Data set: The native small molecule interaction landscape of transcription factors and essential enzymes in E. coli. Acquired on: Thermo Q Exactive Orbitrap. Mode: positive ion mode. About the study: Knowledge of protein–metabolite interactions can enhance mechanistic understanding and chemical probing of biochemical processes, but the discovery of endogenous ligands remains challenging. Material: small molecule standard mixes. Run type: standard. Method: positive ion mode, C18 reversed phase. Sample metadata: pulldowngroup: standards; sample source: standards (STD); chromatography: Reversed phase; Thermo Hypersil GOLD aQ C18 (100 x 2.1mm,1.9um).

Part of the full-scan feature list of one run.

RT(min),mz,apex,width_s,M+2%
8.24,351.305,1.6e5,8,-
8.24,710.285,1.2e5,5,-
8.26,703.658,1.0e5,41,-
8.26,638.308,7.3e4,8,-
8.26,239.001,6.2e4,7,-
8.28,743.652,9.0e4,51,-
8.28,745.667,6.4e4,12,-
8.28,469.425,6.4e4,8,-
8.28,269.211,6.1e4,43,-
8.29,763.378,3.4e5,7,44
8.29,383.140,2.8e5,5,-
8.29,836.408,2.3e5,7,-
8.29,439.203,2.2e5,6,-
8.29,495.265,2.2e5,5,-
8.29,551.326,1.6e5,8,-
8.29,732.616,1.4e5,14,-
8.29,701.409,1.3e5,10,-
8.29,748.540,1.3e5,5,-
8.29,251.046,1.3e5,6,-
8.29,741.464,1.1e5,4,-
8.29,803.446,1.1e5,7,-
8.29,741.709,1.0e5,40,-
8.29,607.602,9.9e4,17,-
8.29,441.267,9.1e4,5,-
8.29,795.653,8.3e4,59,-
8.29,784.664,7.9e4,19,-
8.29,731.762,7.8e4,29,-
8.29,170.096,7.3e4,50,-
8.29,745.632,7.0e4,25,-
8.29,249.257,6.7e4,41,-
8.29,787.714,6.7e4,10,-
8.29,591.533,6.7e4,11,-
8.29,672.540,6.7e4,11,-
8.29,661.576,6.5e4,14,-
8.29,315.253,6.2e4,10,-
8.29,687.627,5.6e4,5,-
8.29,283.299,5.4e4,17,-
8.31,742.495,2.2e5,5,-
8.31,677.467,2.1e5,6,-
8.31,754.619,1.6e5,125,-
8.31,767.441,9.7e4,12,-
8.31,703.621,9.3e4,32,-
8.31,645.617,8.3e4,28,-
8.31,277.216,8.1e4,77,-
8.31,331.115,7.8e4,194,-
8.31,383.304,7.5e4,17,-
8.31,435.344,7.4e4,9,-
8.31,370.354,6.5e4,8,-
8.31,413.324,6.5e4,23,-
8.31,223.205,6.4e4,14,-
8.31,419.300,5.6e4,6,-
8.33,665.645,1.2e5,14,-
8.33,785.699,6.7e4,26,-
8.33,513.233,6.6e4,43,-
8.33,637.587,6.3e4,9,-
8.34,659.595,2.1e5,14,-
8.34,545.501,2.0e5,8,-
8.34,655.646,1.2e5,35,-
8.34,677.644,9.8e4,28,-
8.34,330.336,9.0e4,25,-
8.34,601.591,8.6e4,21,-
8.34,768.635,8.2e4,123,-
8.34,235.133,6.2e4,21,-
8.34,281.266,5.9e4,15,-
8.34,225.110,4.9e4,12,-
8.36,533.453,1.1e5,6,-
8.36,445.120,8.1e4,43,-
8.36,782.645,7.1e4,108,-
8.36,167.143,6.8e4,65,-
8.38,277.179,6.7e4,62,-
8.38,250.188,5.3e4,12,-
8.38,196.112,5.1e4,6,-
8.39,739.590,8.2e4,44,-
8.39,309.168,5.5e4,14,-
8.39,469.425,5.2e4,5,-
8.41,681.445,1.8e5,15,-
8.41,491.407,6.5e4,15,-
8.41,322.264,5.6e4,5,-
8.41,293.246,5.5e4,8,-
8.43,712.572,8.8e4,106,-
8.43,633.618,7.0e4,25,-
8.43,267.195,5.8e4,16,-
8.46,563.575,1.5e5,19,-
8.46,605.623,5.8e4,9,-
8.46,302.144,5.3e4,9,-
8.48,429.372,1.5e5,10,-
8.48,372.347,1.3e5,30,-
8.48,788.588,8.9e4,8,-
8.48,561.487,6.4e4,19,-
8.48,425.214,5.7e4,6,-
8.50,758.222,3.4e5,7,-
8.50,759.222,2.8e5,7,-
8.50,760.220,2.4e5,6,-
8.50,673.611,9.1e4,24,-
8.50,247.241,5.5e4,9,-
8.50,607.566,4.1e4,6,-
8.53,814.603,2.7e5,10,-
8.53,819.559,2.1e5,10,-
8.53,682.447,8.5e4,15,-
8.53,383.305,5.6e4,10,-
